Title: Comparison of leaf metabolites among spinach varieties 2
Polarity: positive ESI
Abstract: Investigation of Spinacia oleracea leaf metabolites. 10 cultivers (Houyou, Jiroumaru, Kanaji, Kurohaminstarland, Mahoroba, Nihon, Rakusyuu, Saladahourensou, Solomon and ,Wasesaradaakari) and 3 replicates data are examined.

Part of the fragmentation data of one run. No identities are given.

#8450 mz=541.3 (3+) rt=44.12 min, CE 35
736.8 <100.0>
491.6 <16.0>
737.5 <13.5>
510.0 <12.8>
525.9 <7.6>
680.3 <5.3>
497.9 <3.6>
583.2 <2.8>

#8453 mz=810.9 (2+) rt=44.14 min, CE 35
736.6 <100.0>
680.1 <49.7>
788.1 <17.9>
1164.5 <17.8>
666.2 <12.8>
722.7 <12.0>
1165.5 <11.3>
793.2 <9.6>
737.5 <9.1>
1221.6 <6.3>
1065.5 <6.1>
728.2 <4.9>
994.5 <4.4>
1066.5 <3.7>
801.7 <3.7>
681.0 <3.5>
1222.6 <3.4>
789.0 <2.9>

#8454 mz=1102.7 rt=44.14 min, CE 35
665.3 <100.0>
666.3 <94.3>
1084.6 <36.4>
647.3 <34.4>
648.4 <30.0>
1044.5 <25.6>
485.3 <24.3>
1083.7 <20.5>
486.3 <16.0>
892.3 <14.0>
607.4 <9.8>
893.4 <8.6>
1074.4 <7.8>
339.3 <7.5>
608.3 <6.9>
1043.4 <6.5>
487.4 <6.4>
971.4 <5.3>

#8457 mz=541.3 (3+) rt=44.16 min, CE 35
736.9 <100.0>
491.5 <11.6>
509.9 <8.0>
680.3 <6.6>
525.8 <4.2>
498.4 <2.3>
497.8 <2.2>

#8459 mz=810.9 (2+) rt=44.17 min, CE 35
736.6 <100.0>
680.1 <47.3>
1164.5 <16.8>
788.1 <15.7>
722.6 <10.6>
666.1 <9.9>
737.5 <9.4>
1165.5 <8.9>
1065.5 <7.1>
793.1 <7.0>
1221.6 <6.7>
794.0 <4.4>
1066.6 <4.3>
994.4 <4.1>
681.0 <4.0>
801.7 <3.8>
1222.6 <3.7>
728.0 <3.4>

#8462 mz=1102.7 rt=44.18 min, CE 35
666.3 <100.0>
665.3 <87.9>
1084.7 <49.2>
1044.5 <32.6>
647.3 <27.9>
486.3 <26.2>
648.4 <25.7>
892.5 <15.7>
485.2 <14.9>
607.4 <12.3>
893.5 <10.4>
339.2 <9.9>
504.3 <7.8>
487.3 <7.6>
1083.7 <7.6>
971.0 <7.4>
608.4 <7.1>
971.6 <7.0>

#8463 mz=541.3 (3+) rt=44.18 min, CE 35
736.9 <100.0>
491.6 <8.6>
509.9 <6.5>
680.3 <5.6>
498.1 <3.7>
525.9 <3.6>
583.0 <2.0>

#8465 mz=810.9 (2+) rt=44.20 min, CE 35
736.3 <100.0>
737.0 <98.4>
680.1 <84.7>
722.7 <31.5>
1164.6 <26.9>
788.1 <22.3>
666.5 <17.4>
1165.5 <16.3>
1221.5 <14.7>
665.8 <14.6>
1065.6 <13.7>
793.2 <12.7>
680.9 <9.6>
728.1 <8.0>
994.6 <7.4>
801.7 <7.0>
1066.5 <6.8>
794.0 <6.7>

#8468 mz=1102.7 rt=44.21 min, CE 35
666.4 <100.0>
665.3 <91.2>
1084.6 <39.3>
648.3 <26.4>
647.3 <24.4>
485.4 <24.2>
1044.4 <21.0>
1083.8 <20.1>
486.4 <17.2>
892.4 <15.4>
608.4 <11.3>
339.2 <11.0>
971.6 <9.4>
607.2 <9.3>
989.5 <9.0>
1043.7 <8.2>
1074.6 <6.2>
891.5 <5.7>

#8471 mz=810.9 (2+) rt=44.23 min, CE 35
736.4 <100.0>
680.1 <84.0>
737.0 <73.4>
1164.5 <29.9>
722.6 <26.4>
666.1 <21.8>
1165.6 <18.7>
787.9 <18.6>
788.6 <14.0>
793.2 <13.8>
1065.5 <11.6>
1221.6 <11.2>
994.5 <8.0>
801.7 <7.8>
727.7 <6.9>
1066.4 <6.5>
681.1 <5.5>
456.3 <4.7>

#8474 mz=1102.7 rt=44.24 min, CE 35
665.3 <100.0>
666.4 <83.3>
1084.7 <54.2>
647.3 <30.3>
485.3 <25.0>
648.4 <22.0>
1044.6 <16.8>
486.3 <13.9>
892.4 <13.0>
1083.5 <12.6>
607.3 <11.1>
1043.5 <10.3>
339.2 <8.9>
891.4 <8.1>
893.5 <7.4>
608.3 <7.3>
971.6 <6.0>
504.4 <5.3>

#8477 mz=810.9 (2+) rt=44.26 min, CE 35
736.4 <100.0>
680.1 <82.2>
737.0 <70.0>
788.1 <30.1>
1164.6 <25.7>
722.5 <20.2>
1165.6 <18.1>
666.1 <16.2>
1221.6 <12.7>
793.7 <11.1>
1065.5 <11.0>
1222.6 <8.0>
681.1 <7.3>
727.6 <7.3>
994.6 <6.7>
666.8 <6.1>
789.0 <5.3>
801.6 <5.2>

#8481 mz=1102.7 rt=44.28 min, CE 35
666.3 <100.0>
665.2 <77.9>
1084.6 <55.9>
648.3 <28.8>
486.4 <24.4>
647.3 <23.0>
1044.5 <22.8>
485.3 <20.3>
892.6 <16.7>
1083.7 <11.9>
608.3 <11.4>
971.6 <10.2>
607.3 <9.0>
893.6 <8.5>
1043.5 <7.1>
339.3 <5.9>
891.4 <5.1>
745.4 <5.1>

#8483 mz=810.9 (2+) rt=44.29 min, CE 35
736.3 <100.0>
737.0 <93.7>
679.8 <52.3>
680.5 <44.7>
788.1 <38.5>
1164.5 <35.6>
666.0 <23.9>
722.7 <21.7>
1165.6 <15.8>
1221.6 <14.2>
793.3 <13.6>
1065.5 <13.3>
794.0 <9.3>
1066.5 <7.4>
727.7 <7.4>
994.5 <6.8>
1222.6 <6.6>
801.8 <6.5>

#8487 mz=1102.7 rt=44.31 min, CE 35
665.3 <100.0>
666.3 <99.4>
1084.6 <47.4>
648.4 <33.9>
647.3 <23.3>
1044.4 <23.0>
486.3 <21.4>
485.4 <20.3>
892.3 <17.1>
1083.7 <14.0>
339.2 <10.2>
608.4 <9.8>
893.4 <9.2>
607.2 <9.1>
1043.5 <8.0>
971.4 <7.8>
989.5 <7.2>
487.3 <6.5>

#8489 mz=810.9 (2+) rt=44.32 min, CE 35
736.4 <100.0>
737.0 <83.7>
679.9 <43.3>
680.5 <41.5>
1164.5 <29.6>
666.3 <18.6>
793.2 <16.1>
788.0 <13.6>
788.7 <13.4>
1065.5 <11.2>
723.1 <11.2>
1165.5 <11.1>
1221.6 <9.8>
722.4 <9.0>
1222.6 <8.5>
801.8 <6.8>
1066.5 <6.6>
994.5 <6.1>

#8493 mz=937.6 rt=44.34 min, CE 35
777.1 <100.0>
627.2 <93.6>
652.4 <84.4>
448.1 <64.8>
788.4 <43.3>
684.8 <18.2>

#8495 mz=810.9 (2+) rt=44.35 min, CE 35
736.6 <100.0>
679.9 <30.9>
680.5 <24.1>
1164.6 <19.9>
788.1 <16.5>
666.1 <12.6>
1165.6 <11.1>
1065.6 <9.6>
723.1 <8.3>
737.5 <8.2>
722.4 <7.0>
793.2 <6.3>
1221.6 <6.2>
1222.6 <5.4>
727.6 <4.2>
794.0 <3.6>
802.1 <3.4>
308.3 <3.1>

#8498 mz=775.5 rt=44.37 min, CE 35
613.5 <100.0>
757.4 <43.2>
701.8 <18.1>
739.4 <17.5>
721.5 <15.5>
645.4 <8.9>
679.5 <7.9>
337.5 <7.3>
461.3 <6.5>
443.3 <5.9>
595.7 <5.7>
703.6 <5.0>
497.6 <4.6>
503.4 <4.3>
557.6 <3.7>
435.5 <3.4>
433.1 <3.2>
421.4 <3.0>

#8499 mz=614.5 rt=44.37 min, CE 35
595.5 <100.0>
521.5 <48.7>
596.5 <36.9>
539.4 <29.2>
503.5 <21.3>
522.5 <18.2>
489.4 <12.4>
540.5 <10.9>
557.6 <9.5>
337.3 <9.2>
543.4 <9.2>
335.3 <8.8>
529.4 <8.7>
504.5 <6.9>
577.5 <6.6>
517.4 <6.3>
355.5 <5.6>
341.5 <4.8>

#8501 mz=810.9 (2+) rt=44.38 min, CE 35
736.6 <100.0>
680.1 <50.4>
788.2 <20.2>
1164.6 <14.9>
666.2 <13.3>
722.7 <12.8>
737.4 <11.0>
1165.6 <10.8>
793.1 <8.8>
1221.7 <8.5>
1065.5 <8.3>
681.0 <5.5>
994.4 <5.0>
794.0 <4.6>
1066.6 <4.1>
801.7 <4.0>
1222.7 <3.7>
789.0 <3.4>

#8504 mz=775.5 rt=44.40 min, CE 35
613.6 <100.0>
757.4 <58.2>
721.5 <22.3>
739.7 <18.8>
701.8 <9.1>
679.4 <8.4>
625.7 <8.3>
697.1 <6.4>
753.5 <6.1>
595.6 <5.4>
739.1 <5.4>
611.5 <5.1>
405.1 <5.0>
571.8 <4.9>
709.6 <4.6>
655.2 <4.5>
461.4 <4.4>
752.1 <4.1>

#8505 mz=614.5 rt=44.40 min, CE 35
595.5 <100.0>
596.5 <48.0>
521.4 <44.3>
539.4 <30.1>
503.5 <23.1>
522.6 <21.3>
489.4 <13.0>
540.4 <13.0>
337.3 <11.7>
335.3 <10.4>
504.5 <9.5>
529.5 <8.2>
543.5 <8.2>
557.4 <8.1>
355.3 <6.9>
577.5 <6.8>
475.5 <6.5>
383.5 <5.7>

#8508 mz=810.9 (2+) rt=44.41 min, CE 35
736.6 <100.0>
680.1 <56.2>
1164.5 <23.0>
722.6 <14.8>
788.0 <12.1>
1165.6 <10.3>
665.8 <10.1>
737.4 <9.1>
788.7 <8.3>
793.5 <8.2>
1065.5 <7.5>
681.1 <7.3>
1221.5 <6.8>
994.6 <6.6>
666.4 <6.0>
1222.6 <5.4>
1066.5 <4.1>
727.7 <3.9>

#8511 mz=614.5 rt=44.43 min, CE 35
595.5 <100.0>
596.6 <51.2>
521.4 <49.1>
539.4 <33.2>
503.4 <24.8>
522.4 <22.3>
540.5 <13.4>
504.5 <10.3>
529.4 <10.0>
557.6 <9.6>
489.5 <9.2>
337.4 <9.0>
335.5 <8.3>
543.4 <7.9>
577.5 <7.8>
333.3 <6.1>
259.3 <5.6>
515.4 <5.4>

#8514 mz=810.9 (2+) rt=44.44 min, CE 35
736.4 <100.0>
737.1 <94.7>
680.0 <78.9>
1164.5 <31.4>
666.1 <25.6>
788.7 <20.2>
680.9 <18.2>
722.6 <16.9>
787.9 <13.7>
1065.4 <13.2>
793.6 <12.1>
1165.6 <11.3>
1221.5 <10.6>
1066.5 <8.8>
1222.4 <8.2>
801.6 <7.6>
728.2 <7.4>
994.5 <5.9>

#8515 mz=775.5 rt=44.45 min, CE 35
613.5 <100.0>
757.4 <46.1>
739.6 <21.5>
721.6 <20.6>
697.4 <11.7>
703.6 <11.5>
655.5 <7.4>
701.9 <7.0>
645.4 <6.8>
721.0 <5.6>
369.3 <5.6>
405.2 <4.9>
595.4 <4.8>
611.5 <4.7>
679.5 <3.9>
581.7 <3.7>
635.8 <3.4>
631.1 <3.3>

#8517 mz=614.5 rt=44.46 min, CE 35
595.5 <100.0>
596.6 <62.1>
521.5 <52.1>
539.4 <34.7>
522.5 <22.3>
503.4 <21.9>
540.4 <14.8>
577.6 <11.9>
543.5 <10.6>
335.3 <10.3>
504.4 <9.7>
337.4 <9.6>
489.5 <9.4>
475.3 <8.4>
529.5 <8.1>
327.5 <6.8>
429.2 <6.8>
461.4 <6.2>

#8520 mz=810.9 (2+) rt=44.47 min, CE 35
736.3 <100.0>
737.1 <77.2>
680.1 <75.4>
1164.5 <29.0>
788.1 <28.8>
722.6 <24.4>
666.0 <16.1>
1165.5 <15.5>
1065.5 <13.5>
793.2 <11.9>
1221.5 <10.9>
680.9 <9.9>
794.0 <9.2>
1066.6 <7.1>
994.4 <6.8>
723.4 <6.4>
727.9 <6.3>
801.7 <5.6>

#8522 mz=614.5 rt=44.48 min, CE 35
595.5 <100.0>
596.5 <68.8>
521.4 <48.2>
522.5 <31.9>
539.5 <29.2>
503.5 <20.4>
504.5 <12.8>
540.4 <12.4>
529.5 <12.1>
577.6 <11.0>
335.4 <9.4>
337.3 <9.4>
543.4 <8.5>
557.7 <8.5>
241.2 <8.2>
489.5 <7.3>
475.4 <7.0>
501.4 <6.5>

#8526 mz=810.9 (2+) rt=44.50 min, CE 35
736.3 <100.0>
737.1 <73.6>
679.8 <55.6>
680.5 <34.8>
788.1 <32.3>
1164.6 <25.6>
1165.6 <17.7>
666.1 <16.9>
793.3 <14.3>
723.0 <13.3>
722.4 <10.8>
1221.5 <10.4>
1065.5 <9.9>
1222.6 <8.4>
727.8 <7.5>
801.6 <7.1>
994.5 <6.4>
1066.5 <5.3>

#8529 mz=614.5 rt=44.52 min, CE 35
595.5 <100.0>
596.5 <61.8>
521.5 <57.4>
539.5 <29.1>
503.4 <28.2>
522.5 <27.8>
540.6 <14.8>
489.4 <13.1>
335.4 <12.2>
337.4 <9.3>
557.5 <9.3>
504.4 <9.2>
355.4 <8.2>
515.3 <7.9>
544.4 <7.0>
577.5 <6.8>
341.2 <6.8>
529.5 <6.8>

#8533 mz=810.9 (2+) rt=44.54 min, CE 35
736.6 <100.0>
680.1 <50.4>
788.1 <17.3>
1164.5 <16.2>
722.7 <14.9>
737.4 <10.2>
793.6 <9.9>
1065.5 <9.2>
1165.5 <8.7>
665.9 <8.5>
1221.6 <8.1>
666.6 <6.7>
1066.5 <5.0>
727.7 <5.0>
801.6 <4.9>
680.9 <4.4>
1222.7 <4.3>
792.8 <4.2>

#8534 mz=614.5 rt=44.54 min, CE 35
595.5 <100.0>
596.5 <55.8>
521.5 <37.0>
539.4 <31.9>
522.5 <25.5>
503.4 <20.0>
577.5 <12.5>
540.6 <12.4>
489.4 <11.7>
543.4 <10.0>
504.4 <9.2>
557.4 <9.2>
337.3 <8.7>
335.3 <8.3>
529.5 <7.6>
515.5 <6.9>
355.3 <6.1>
333.2 <6.1>

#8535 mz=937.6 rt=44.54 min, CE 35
658.4 <100.0>
563.8 <33.2>
583.3 <21.8>
417.3 <19.9>
608.8 <15.3>
347.1 <12.6>
606.5 <10.7>

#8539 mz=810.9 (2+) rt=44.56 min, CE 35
736.4 <100.0>
737.0 <95.2>
680.1 <80.5>
788.1 <31.1>
1164.6 <27.9>
722.6 <20.7>
1165.5 <17.8>
793.6 <17.6>
666.6 <13.7>
665.9 <12.3>
1221.7 <11.7>
1065.5 <10.3>
680.9 <9.4>
801.7 <7.8>
1066.6 <7.8>
1222.7 <7.3>
789.0 <6.6>
994.5 <5.7>

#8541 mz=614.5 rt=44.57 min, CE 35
595.5 <100.0>
596.4 <53.9>
521.4 <50.3>
539.5 <28.4>
522.5 <25.8>
503.5 <25.2>
540.5 <17.5>
337.4 <10.9>
504.4 <10.1>
335.4 <8.9>
577.5 <8.7>
489.4 <8.4>
557.5 <8.1>
543.4 <7.9>
517.5 <7.3>
529.3 <6.8>
475.5 <6.3>
559.5 <6.1>

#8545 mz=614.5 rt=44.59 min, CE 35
595.5 <100.0>
596.5 <71.0>
521.5 <53.8>
539.5 <31.6>
522.5 <29.1>
503.5 <21.3>
540.6 <15.5>
504.4 <14.3>
489.5 <12.2>
337.3 <10.9>
543.4 <10.9>
557.6 <9.8>
577.5 <9.4>
335.3 <8.9>
529.6 <8.1>
517.4 <8.1>
383.4 <7.4>
475.4 <7.3>

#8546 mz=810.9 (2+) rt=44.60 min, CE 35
736.7 <100.0>
680.0 <45.0>
1164.5 <15.1>
788.1 <13.5>
722.6 <11.4>
793.3 <9.3>
1165.6 <8.0>
1221.6 <6.8>
665.9 <6.3>
1065.5 <5.3>
666.6 <4.8>
681.0 <4.8>
994.5 <4.0>
1222.7 <3.0>
727.8 <2.9>
1066.5 <2.8>
1166.7 <2.1>
308.2 <2.1>

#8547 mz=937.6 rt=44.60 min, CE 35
856.5 <100.0>
703.3 <63.1>
920.4 <58.7>
657.9 <53.1>
656.7 <16.4>

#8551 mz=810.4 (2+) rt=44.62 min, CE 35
736.6 <100.0>
680.1 <45.7>
1164.5 <18.5>
788.6 <13.3>
666.1 <13.2>
1165.6 <10.6>
737.5 <10.5>
793.1 <8.7>
723.0 <8.1>
787.8 <7.5>
1065.5 <7.5>
722.4 <7.3>
1221.6 <7.0>
801.7 <5.0>
1066.6 <4.5>
1222.6 <4.3>
994.6 <4.0>
680.9 <3.5>

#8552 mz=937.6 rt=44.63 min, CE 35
879.3 <100.0>
919.3 <72.9>
613.7 <66.8>
916.1 <39.5>
717.0 <37.6>
775.1 <11.8>

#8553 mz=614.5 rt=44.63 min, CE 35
595.5 <100.0>
521.4 <52.2>
596.5 <39.0>
539.5 <28.6>
522.5 <23.6>
503.5 <21.8>
337.3 <13.2>
489.5 <11.2>
540.5 <10.9>
557.5 <10.8>
335.4 <10.4>
577.6 <9.7>
475.4 <7.8>
529.4 <7.7>
504.5 <7.0>
383.5 <7.0>
543.7 <6.7>
517.4 <6.4>

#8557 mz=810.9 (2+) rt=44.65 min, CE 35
736.6 <100.0>
680.5 <33.6>
679.9 <31.8>
788.2 <19.7>
1164.6 <18.4>
722.7 <12.2>
737.5 <11.3>
1165.5 <11.1>
666.6 <9.6>
1221.6 <9.4>
1065.5 <9.1>
665.8 <9.1>
1222.6 <7.0>
793.6 <5.9>
1066.6 <4.8>
801.6 <4.4>
994.5 <4.3>
727.6 <4.0>

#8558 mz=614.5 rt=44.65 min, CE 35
595.5 <100.0>
521.4 <53.1>
596.5 <49.8>
539.4 <34.0>
503.5 <27.1>
522.6 <24.5>
489.4 <12.0>
337.4 <11.3>
557.4 <11.1>
335.5 <10.7>
540.5 <10.1>
504.5 <8.5>
577.5 <7.2>
501.5 <6.2>
543.5 <6.2>
517.5 <6.1>
355.4 <6.1>
317.5 <6.0>

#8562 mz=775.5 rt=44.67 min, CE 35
613.5 <100.0>
757.4 <40.0>
739.5 <24.8>
721.3 <18.8>
703.4 <7.6>
405.1 <6.8>
611.5 <6.4>
679.5 <4.8>
629.5 <4.6>
595.6 <4.4>
697.4 <3.8>
637.7 <3.6>
753.5 <3.0>
479.4 <2.9>
337.3 <2.7>
702.0 <2.3>
645.3 <2.2>
521.5 <2.2>

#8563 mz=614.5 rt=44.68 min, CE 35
595.5 <100.0>
596.6 <55.1>
521.5 <49.6>
539.5 <24.7>
522.5 <23.4>
503.4 <22.5>
489.4 <13.1>
504.5 <12.3>
540.5 <10.9>
529.5 <10.9>
337.4 <10.5>
543.3 <9.7>
335.4 <9.4>
577.6 <8.4>
341.3 <7.6>
199.2 <6.6>
557.4 <6.3>
578.6 <5.7>

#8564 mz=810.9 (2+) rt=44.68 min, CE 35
736.6 <100.0>
679.8 <32.3>
680.5 <25.6>
788.1 <22.4>
1164.5 <16.3>
666.2 <15.0>
722.7 <14.3>
737.5 <9.7>
793.3 <9.4>
1221.6 <8.1>
1165.6 <7.7>
1065.5 <7.2>
1222.7 <5.8>
1066.5 <5.4>
994.5 <5.1>
801.8 <4.9>
727.6 <4.7>
794.0 <3.9>

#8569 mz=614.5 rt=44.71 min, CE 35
595.4 <100.0>
521.4 <51.7>
596.5 <45.5>
539.4 <31.5>
503.5 <23.4>
522.6 <22.4>
540.4 <12.0>
337.4 <11.4>
489.4 <10.6>
335.4 <10.4>
557.5 <8.7>
504.5 <8.4>
543.4 <8.0>
577.4 <6.9>
529.4 <6.3>
259.4 <6.0>
333.4 <6.0>
475.5 <5.6>

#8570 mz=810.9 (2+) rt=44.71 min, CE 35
736.4 <100.0>
737.0 <99.2>
679.9 <56.2>
680.5 <46.8>
1164.6 <33.1>
787.9 <23.3>
788.7 <20.8>
1165.7 <18.0>
666.1 <17.5>
722.4 <15.1>
1065.5 <14.4>
793.6 <13.6>
1221.6 <10.6>
1066.6 <8.9>
801.7 <8.5>
792.8 <7.9>
723.1 <7.6>
994.3 <7.3>

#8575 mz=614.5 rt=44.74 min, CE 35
595.5 <100.0>
596.5 <43.9>
521.4 <43.8>
539.5 <26.2>
503.4 <24.6>
522.5 <18.8>
540.5 <12.0>
557.4 <9.5>
504.4 <9.4>
489.4 <9.3>
337.5 <7.7>
529.4 <7.1>
577.5 <6.3>
515.6 <5.8>
475.3 <5.6>
335.4 <5.5>
333.5 <5.5>
341.3 <5.3>

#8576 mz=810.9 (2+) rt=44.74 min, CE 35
736.6 <100.0>
679.8 <31.5>
680.5 <30.6>
788.1 <18.2>
1164.6 <17.0>
666.1 <14.1>
737.5 <11.1>
1165.6 <9.8>
1065.5 <9.0>
793.6 <8.3>
1221.6 <7.7>
801.7 <7.1>
722.4 <6.2>
723.0 <5.5>
793.0 <5.1>
994.5 <4.9>
727.6 <4.6>
1222.6 <4.1>

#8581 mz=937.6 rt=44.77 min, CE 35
658.4 <100.0>
775.6 <76.8>
863.0 <71.2>
641.4 <58.1>
646.1 <46.9>
866.0 <44.6>
685.5 <28.8>

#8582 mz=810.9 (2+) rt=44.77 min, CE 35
736.3 <100.0>
737.0 <86.1>
680.0 <79.2>
788.1 <33.2>
1164.5 <28.7>
666.0 <20.2>
722.6 <18.1>
1165.6 <16.7>
793.2 <13.3>
1065.5 <12.7>
1221.6 <11.7>
994.4 <9.6>
1066.6 <8.8>
1222.7 <8.0>
680.9 <7.7>
801.6 <7.2>
727.6 <6.6>
794.1 <6.1>

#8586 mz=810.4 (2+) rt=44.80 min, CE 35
736.4 <100.0>
737.0 <85.0>
680.1 <80.8>
788.1 <28.7>
1164.5 <27.7>
722.6 <20.8>
1165.6 <16.9>
665.9 <16.5>
793.3 <15.6>
1065.5 <11.9>
1221.5 <11.4>
666.5 <10.9>
680.9 <9.6>
994.4 <8.7>
793.9 <7.9>
1222.5 <7.3>
1066.5 <5.5>
308.2 <5.3>

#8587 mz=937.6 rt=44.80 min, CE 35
775.3 <100.0>
725.3 <98.8>
860.0 <53.1>
595.5 <41.9>
775.9 <24.0>

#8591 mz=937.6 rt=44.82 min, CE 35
641.5 <100.0>
609.3 <81.4>
775.7 <74.2>
417.3 <66.7>
571.5 <51.8>
558.9 <28.6>

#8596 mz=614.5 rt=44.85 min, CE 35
595.4 <100.0>
521.5 <45.7>
596.6 <42.8>
539.5 <29.3>
503.5 <19.1>
522.5 <16.7>
540.5 <11.0>
337.4 <10.7>
577.4 <9.7>
489.4 <9.2>
529.5 <8.5>
543.4 <8.4>
504.4 <7.7>
335.3 <7.7>
475.5 <6.9>
355.3 <6.5>
333.3 <6.2>
490.5 <5.4>

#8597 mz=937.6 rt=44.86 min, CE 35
655.4 <100.0>
623.4 <65.1>
775.4 <50.9>
863.9 <50.6>
472.2 <27.1>
307.4 <23.6>
613.4 <23.2>

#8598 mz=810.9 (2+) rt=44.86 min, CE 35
736.6 <100.0>
680.1 <43.6>
1164.6 <19.8>
788.2 <17.4>
722.7 <12.4>
737.5 <10.6>
666.5 <8.9>
1165.6 <8.7>
1221.5 <7.3>
665.8 <6.7>
793.2 <6.6>
1065.4 <5.7>
994.5 <5.6>
680.9 <5.5>
801.8 <5.2>
728.1 <3.9>
308.2 <3.7>
789.0 <3.1>

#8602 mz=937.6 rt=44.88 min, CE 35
685.1 <100.0>
396.7 <58.7>
311.6 <37.4>
514.3 <37.3>
807.5 <35.5>
353.0 <35.4>
417.0 <18.5>

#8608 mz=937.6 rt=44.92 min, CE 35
692.3 <100.0>
658.6 <51.0>
613.5 <16.4>
919.5 <15.2>

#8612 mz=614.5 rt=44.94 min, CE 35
595.5 <100.0>
521.5 <54.0>
596.6 <46.3>
539.5 <34.5>
522.5 <22.8>
503.5 <21.5>
540.6 <13.0>
489.4 <12.7>
337.4 <11.6>
335.4 <9.9>
557.5 <9.5>
504.5 <9.1>
543.4 <9.0>
529.4 <8.5>
515.5 <7.6>
333.3 <7.3>
355.4 <7.0>
475.5 <6.6>

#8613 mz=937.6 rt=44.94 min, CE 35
793.5 <100.0>
669.2 <40.7>
844.9 <37.2>
775.4 <29.3>
659.3 <26.3>
919.9 <14.4>
541.2 <12.3>
417.1 <11.9>

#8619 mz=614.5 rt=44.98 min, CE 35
595.5 <100.0>
521.4 <52.2>
596.6 <45.8>
539.5 <26.1>
503.4 <20.0>
522.5 <17.9>
540.5 <13.3>
489.5 <12.4>
337.3 <10.9>
577.5 <10.8>
557.6 <9.5>
529.5 <8.6>
335.3 <8.5>
504.4 <7.9>
558.6 <7.4>
333.4 <6.9>
355.4 <6.2>
475.4 <5.9>

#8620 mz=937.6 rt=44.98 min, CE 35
846.5 <100.0>
683.4 <27.0>
555.5 <17.7>
639.5 <15.3>
323.5 <14.3>
585.5 <13.4>
494.2 <13.0>
757.7 <12.5>
431.2 <11.4>
923.7 <6.8>
435.3 <5.2>

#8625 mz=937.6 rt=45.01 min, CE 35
603.5 <100.0>
650.6 <74.0>
659.5 <69.5>
641.4 <57.0>
657.8 <42.1>
820.4 <31.4>

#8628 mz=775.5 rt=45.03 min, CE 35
613.6 <100.0>
757.6 <32.1>
739.5 <22.7>
721.5 <17.5>
613.0 <10.3>
679.5 <6.6>
703.5 <5.6>
479.2 <4.8>
697.4 <4.5>
335.6 <4.2>
701.9 <3.5>
351.4 <2.9>
595.6 <2.7>
461.3 <2.6>
756.9 <2.4>
685.6 <2.4>
447.4 <2.3>
693.6 <2.3>

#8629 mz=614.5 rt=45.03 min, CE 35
595.5 <100.0>
521.5 <54.4>
596.5 <46.8>
539.5 <28.1>
522.6 <20.4>
503.4 <18.5>
540.6 <11.7>
337.3 <10.3>
335.3 <10.3>
504.4 <9.6>
557.6 <9.3>
489.4 <9.2>
577.5 <8.3>
529.5 <7.8>
259.4 <7.5>
333.3 <6.3>
475.4 <6.2>
369.4 <6.1>

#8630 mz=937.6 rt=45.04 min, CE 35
919.5 <100.0>
586.2 <28.2>
596.5 <28.2>
613.9 <28.0>
775.6 <25.5>
664.9 <20.4>
461.3 <16.7>
648.1 <10.1>
598.6 <6.5>

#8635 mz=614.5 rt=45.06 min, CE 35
595.5 <100.0>
596.5 <52.0>
521.4 <51.2>
539.4 <28.1>
522.6 <24.1>
503.5 <19.0>
489.3 <14.8>
540.5 <13.2>
337.4 <10.2>
577.5 <9.5>
504.4 <9.3>
335.3 <9.3>
557.5 <7.8>
543.5 <7.7>
517.4 <7.6>
515.5 <7.0>
333.2 <6.5>
297.4 <6.1>

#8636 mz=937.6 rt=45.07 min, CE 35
775.7 <100.0>
641.1 <70.0>
599.3 <66.2>
536.0 <51.5>
721.4 <23.5>
611.4 <19.9>

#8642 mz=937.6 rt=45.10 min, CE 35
776.4 <100.0>
693.4 <76.9>
919.0 <39.2>
608.3 <29.0>
879.6 <27.3>
657.2 <27.3>
721.8 <13.5>

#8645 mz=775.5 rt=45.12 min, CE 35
613.6 <100.0>
757.4 <52.3>
721.5 <26.9>
739.5 <20.4>
701.8 <12.0>
679.5 <4.9>
703.4 <4.6>
697.4 <3.9>
655.3 <3.5>
351.3 <3.2>
405.3 <3.0>
629.4 <2.9>
497.4 <2.9>
683.4 <2.7>
637.7 <2.7>
368.9 <2.6>
327.4 <2.6>
595.8 <2.5>
